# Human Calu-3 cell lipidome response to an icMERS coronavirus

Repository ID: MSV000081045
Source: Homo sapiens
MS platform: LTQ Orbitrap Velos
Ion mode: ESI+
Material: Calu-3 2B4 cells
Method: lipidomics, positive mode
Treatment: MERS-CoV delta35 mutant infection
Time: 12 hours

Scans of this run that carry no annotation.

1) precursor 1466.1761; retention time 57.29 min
721.6710 Th, 1.00
720.6860 Th, 0.83
745.6641 Th, 0.71
746.6624 Th, 0.59
722.6467 Th, 0.51
744.6577 Th, 0.39
759.6835 Th, 0.14
760.6870 Th, 0.12
1407.1412 Th, 0.11
735.6772 Th, 0.11
734.6829 Th, 0.10
928.7358 Th, 0.08
929.6881 Th, 0.07
758.7045 Th, 0.07
736.6603 Th, 0.07
904.7019 Th, 0.05
927.7067 Th, 0.04
903.7206 Th, 0.04

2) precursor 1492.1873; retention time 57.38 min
746.7150 Th, 1.00
747.6679 Th, 0.51
745.7620 Th, 0.39
748.6421 Th, 0.29
744.7371 Th, 0.20
760.6964 Th, 0.16
774.6616 Th, 0.08
929.7307 Th, 0.08
718.6384 Th, 0.08
1433.1575 Th, 0.07
759.7026 Th, 0.07
761.6735 Th, 0.06
928.7559 Th, 0.04
762.6335 Th, 0.04
758.6887 Th, 0.03
721.6541 Th, 0.03
930.7333 Th, 0.03
771.6824 Th, 0.02

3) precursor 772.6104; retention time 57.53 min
183.9913 Th, 1.00
184.9862 Th, 0.18
712.6337 Th, 0.14
505.4083 Th, 0.07
504.4016 Th, 0.04
185.9703 Th, 0.04
713.5942 Th, 0.03
506.4138 Th, 0.03
711.6932 Th, 0.03
729.6725 Th, 0.03
507.4253 Th, 0.02

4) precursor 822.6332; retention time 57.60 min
183.9810 Th, 1.00
763.6108 Th, 0.37
184.9889 Th, 0.10
639.6487 Th, 0.09
185.9860 Th, 0.03

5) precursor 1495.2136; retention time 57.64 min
747.7473 Th, 1.00
748.7266 Th, 0.89
746.7239 Th, 0.44
749.7029 Th, 0.37
762.7410 Th, 0.16
761.7452 Th, 0.15
931.8710 Th, 0.09
1436.2263 Th, 0.07
763.7360 Th, 0.07
930.8480 Th, 0.07
760.7628 Th, 0.07
932.8032 Th, 0.06

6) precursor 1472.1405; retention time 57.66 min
769.9946 Th, 1.00
770.8282 Th, 0.71
768.7421 Th, 0.69
629.8223 Th, 0.44
1412.4689 Th, 0.29
953.2753 Th, 0.26
750.9468 Th, 0.25
628.6384 Th, 0.24
754.8446 Th, 0.23
703.0084 Th, 0.22
737.8569 Th, 0.22
532.2472 Th, 0.19
591.6668 Th, 0.19
751.5890 Th, 0.18
1409.6638 Th, 0.18
747.7625 Th, 0.17
910.6807 Th, 0.16
1454.3937 Th, 0.16

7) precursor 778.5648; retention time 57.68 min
393.3188 Th, 1.00
390.2909 Th, 0.90
392.3165 Th, 0.72
394.3094 Th, 0.51
760.6290 Th, 0.43
386.3083 Th, 0.35
389.3379 Th, 0.34
385.3156 Th, 0.21
387.3038 Th, 0.20
759.7191 Th, 0.09
295.3232 Th, 0.02
464.4921 Th, 0.02
294.3102 Th, 0.02
637.6058 Th, 0.02

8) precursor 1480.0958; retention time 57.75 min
746.7663 Th, 1.00
720.7206 Th, 0.64
734.6951 Th, 0.60
747.7061 Th, 0.52
760.7767 Th, 0.42
748.6465 Th, 0.38
733.8119 Th, 0.25
778.6034 Th, 0.18
777.6505 Th, 0.16
761.7281 Th, 0.10
774.8567 Th, 0.10
943.7855 Th, 0.10
732.6896 Th, 0.10
776.5837 Th, 0.09
1421.2795 Th, 0.08
392.4203 Th, 0.07
1420.6379 Th, 0.07
917.7424 Th, 0.06

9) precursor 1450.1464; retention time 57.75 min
747.6892 Th, 1.00
748.7560 Th, 0.63
746.7222 Th, 0.55
732.8873 Th, 0.03
724.6913 Th, 0.02
929.8118 Th, 0.02
718.7751 Th, 0.02

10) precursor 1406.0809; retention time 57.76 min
703.6787 Th, 1.00
702.6566 Th, 0.63
704.6763 Th, 0.55
364.3052 Th, 0.39
926.9316 Th, 0.28
925.9972 Th, 0.26
365.3021 Th, 0.22
339.3171 Th, 0.15
562.6493 Th, 0.12
561.6289 Th, 0.11
340.3419 Th, 0.09
924.9415 Th, 0.09
563.6310 Th, 0.07
366.3817 Th, 0.04
685.7692 Th, 0.03
462.3609 Th, 0.03
684.7064 Th, 0.02
686.7467 Th, 0.02

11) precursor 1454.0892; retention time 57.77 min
752.6234 Th, 1.00
753.6449 Th, 0.93
364.2747 Th, 0.40
702.5909 Th, 0.29
703.6320 Th, 0.25
389.3076 Th, 0.19
975.8422 Th, 0.14
390.3281 Th, 0.13
925.8564 Th, 0.13
365.2616 Th, 0.11
974.8470 Th, 0.10
612.6415 Th, 0.09
611.6240 Th, 0.09
924.8469 Th, 0.09
561.5555 Th, 0.07
339.3018 Th, 0.06
734.6713 Th, 0.04
562.6240 Th, 0.04

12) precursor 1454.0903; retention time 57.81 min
752.5389 Th, 1.00
702.5358 Th, 0.31
364.2396 Th, 0.26
389.2662 Th, 0.14
974.7688 Th, 0.14
924.7943 Th, 0.12
611.5635 Th, 0.09
561.5447 Th, 0.04
734.6583 Th, 0.04
339.2334 Th, 0.03
776.6311 Th, 0.03
390.2688 Th, 0.03
392.2280 Th, 0.03
